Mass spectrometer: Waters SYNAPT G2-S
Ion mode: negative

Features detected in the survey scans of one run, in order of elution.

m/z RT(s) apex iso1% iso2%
738.096 149 3.3e2 - -
552.086 149 2.8e2 - -
1031.155 149 2.6e2 - -
245.470 150 2.1e3 - -
193.035 150 1.6e3 - -
240.125 150 1.6e3 - -
170.082 150 1.3e3 - -
405.214 150 9.5e2 - -
336.075 150 8.5e2 - -
157.087 150 6.0e2 - -
245.183 150 5.5e2 - -
759.035 150 4.8e2 - -
493.041 150 3.9e2 - -
510.063 150 3.8e2 - -
628.078 150 2.5e2 - -
460.022 150 2.2e2 - -
176.917 150 2.0e2 - -
175.025 151 1.8e3 - -
121.029 151 1.7e3 - -
217.109 151 1.6e3 - -
644.109 151 1.2e3 - -
529.990 151 1.1e3 - -
113.024 151 1.1e3 - -
239.093 151 1.0e3 - -
456.159 151 7.6e2 - -
395.030 151 7.4e2 - -
245.324 151 7.3e2 - -
543.945 151 7.0e2 - -
627.089 151 6.1e2 - -
353.035 151 5.1e2 - -
279.018 151 5.0e2 - -
544.952 151 4.6e2 - -
308.119 151 4.5e2 - -
245.294 151 4.5e2 - -
245.622 151 3.7e2 - -
593.072 151 3.5e2 - -
285.134 151 2.5e2 - -
295.015 151 2.4e2 - -
244.965 151 2.0e2 - -
212.445 151 1.6e2 - -
245.517 152 1.8e3 - -
245.461 152 1.2e3 - -
245.495 152 1.2e3 - -
245.268 152 6.3e2 - -
511.057 152 6.0e2 - -
144.045 152 5.7e2 - -
245.103 152 4.6e2 - -
369.067 152 3.3e2 - -
450.026 152 2.3e2 - -
466.997 152 2.3e2 - -
246.524 152 1.6e2 - -
319.140 153 2.2e3 - -
300.019 153 2.1e3 - -
124.040 153 1.0e3 - -
201.113 153 9.0e2 - -
781.018 153 8.3e2 - -
245.382 153 7.5e2 - -
245.226 153 6.7e2 - -
245.585 153 6.3e2 - -
245.307 153 6.1e2 - -
245.617 153 3.9e2 - -
318.103 153 3.7e2 - -
274.988 153 2.3e2 - -
531.991 153 2.2e2 - -
274.003 153 2.2e2 - -
285.985 153 2.2e2 - -
403.197 154 1.6e3 36 -
536.092 154 1.2e3 24 -
245.568 154 9.6e2 - -
529.980 154 5.4e2 - -
741.991 154 4.8e2 - -
245.197 154 4.7e2 - -
777.000 154 3.4e2 - -
147.045 154 2.9e2 - -
187.098 154 2.6e2 - -
550.974 154 2.4e2 - -
626.084 156 2.2e3 - -
516.018 156 7.5e2 52 -
289.039 156 7.4e2 - -
776.008 156 4.1e2 - -
292.123 156 3.9e2 - -
245.156 156 2.8e2 - -
512.058 156 2.2e2 - -
661.183 156 1.9e2 - -
245.546 157 1.3e3 - -
245.450 157 7.1e2 - -
397.153 157 5.1e2 - -
872.165 157 4.2e2 - -
628.089 157 3.5e2 - -
1003.139 157 2.4e2 - -
337.040 157 2.3e2 - -
648.065 157 2.3e2 - -
1032.144 157 2.2e2 - -
273.171 157 2.2e2 - -
253.036 158 1.1e3 - -
245.506 158 9.8e2 - -
132.045 158 8.8e2 - -
328.965 158 7.7e2 - -
130.998 158 6.5e2 - -
245.246 158 5.5e2 - -
796.988 158 4.8e2 - -
264.090 158 4.3e2 - -
915.228 158 3.6e2 - -
748.007 158 3.4e2 - -
593.077 158 3.4e2 - -
647.193 158 2.4e2 - -
592.973 158 1.7e2 - -
458.023 159 9.8e2 29 -
201.113 159 8.8e2 - -
107.050 159 8.6e2 - -
151.040 159 7.8e2 - -
245.357 159 5.9e2 - -
291.960 159 5.7e2 - -
609.153 159 5.2e2 - -
675.104 159 5.0e2 - -
836.305 159 3.4e2 56 -
501.987 159 2.9e2 - -
383.018 159 2.2e2 - -
204.031 159 2.1e2 - -
552.966 159 1.5e2 - -
405.215 160 1.7e3 - -
245.138 160 5.7e2 - -
669.207 160 4.8e2 55 -
245.151 160 3.7e2 - -
378.159 160 3.3e2 - -
254.983 160 3.2e2 - -
380.931 160 2.4e2 - -
461.242 160 2.3e2 - -
245.214 160 2.2e2 - -
551.968 160 1.6e2 - -
241.109 161 1.7e3 - -
363.131 161 1.6e3 19 -
215.092 161 1.4e3 - -
495.976 161 1.2e3 20 19
245.371 161 5.2e2 - -
669.196 161 5.0e2 - -
245.312 161 4.5e2 - -
431.195 161 2.8e2 - -
782.021 161 2.4e2 71 -
695.186 161 2.2e2 - -
143.071 161 1.9e2 - -
591.285 161 1.7e2 - -
347.136 162 2.2e3 - -
482.005 162 7.9e2 28 -
662.215 162 7.7e2 - -
333.155 162 5.3e2 - -
759.023 162 2.4e2 - -
245.613 162 2.3e2 - -
534.998 163 7.3e2 - -
231.124 163 4.8e2 - -
477.178 163 3.3e2 - -
139.040 163 2.9e2 - -
475.050 163 2.1e2 - -
526.969 163 1.8e2 - -
322.954 163 1.7e2 - -
416.194 164 2.3e3 - -
113.024 164 2.0e3 - -
371.136 164 1.3e3 - -
481.008 164 1.1e3 - -
245.499 164 1.0e3 - -
590.284 164 3.9e2 - -
493.027 164 3.6e2 - -
488.159 165 2.0e3 - -
334.133 165 1.1e3 - -
248.020 165 7.9e2 - -
367.013 165 7.3e2 - -
306.137 165 6.5e2 - -
282.135 165 5.8e2 - -
245.365 165 3.9e2 - -
911.196 165 3.7e2 - -
735.183 165 3.3e2 - -
245.240 165 2.1e2 - -
838.148 165 2.1e2 - -
871.162 167 1.1e3 - -
307.139 167 8.9e2 - -
550.964 167 7.4e2 - -
256.119 167 6.6e2 - -
341.124 167 6.2e2 - -
271.155 167 4.0e2 - -
264.123 167 3.8e2 - -
399.038 167 3.8e2 - -
446.995 167 3.7e2 - -
481.996 167 2.7e2 - -
245.596 167 2.2e2 - -
376.142 168 1.0e3 - -
510.999 168 8.6e2 - -
666.177 168 3.4e2 - -
383.013 168 3.0e2 - -
404.188 168 2.6e2 - -
447.220 168 2.5e2 - -
515.044 169 1.2e3 - -
359.134 169 1.2e3 - -
405.176 169 1.2e3 - -
215.092 169 9.0e2 - -
534.994 169 8.6e2 - -
195.065 169 5.9e2 - -
428.042 169 4.2e2 - -
516.012 169 3.1e2 - -
146.061 169 3.0e2 - -
283.970 169 2.2e2 - -
